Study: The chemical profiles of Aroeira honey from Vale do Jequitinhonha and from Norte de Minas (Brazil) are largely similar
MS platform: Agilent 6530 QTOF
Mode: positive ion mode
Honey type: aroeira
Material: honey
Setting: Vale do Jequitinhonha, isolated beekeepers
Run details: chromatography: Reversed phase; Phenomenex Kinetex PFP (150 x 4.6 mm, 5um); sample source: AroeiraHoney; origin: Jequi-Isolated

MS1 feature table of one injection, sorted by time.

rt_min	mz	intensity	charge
2.98	122.097	3.4e3	-
2.98	126.092	3.4e3	-
2.98	167.030	1.8e3	-
2.98	362.598	1.3e3	-
2.98	109.944	1.3e3	-
2.98	271.083	1.2e3	-
2.98	348.128	1.2e3	-
2.98	525.140	9.2e2	-
2.99	302.144	3.0e3	-
2.99	126.055	2.9e3	-
2.99	427.072	1.4e3	-
2.99	273.064	1.2e3	-
2.99	351.067	1.1e3	-
2.99	130.993	2.4e3	-
2.99	128.955	1.2e3	-
2.99	329.171	1.1e3	-
2.99	297.241	1.1e3	-
2.99	136.074	1.1e3	-
2.99	288.109	1.0e3	-
3.00	247.038	2.7e3	-
3.00	247.079	2.4e3	-
3.00	229.031	1.2e3	-
3.00	176.967	1.2e3	-
3.00	301.049	1.2e3	-
3.00	266.989	1.1e3	-
3.00	211.016	9.2e2	-
3.01	216.979	3.5e3	-
3.01	622.254	1.4e3	-
3.01	150.112	1.3e3	-
3.02	316.995	3.8e3	-
3.02	265.024	3.4e3	-
3.02	460.201	1.6e3	-
3.02	112.957	1.4e3	-
3.02	122.966	1.1e3	-
3.02	423.067	9.8e2	-
3.02	129.053	9.3e2	-
3.03	203.100	1.7e3	-
3.03	112.082	1.1e3	-
3.03	307.059	1.1e3	-
3.03	418.132	1.1e3	-
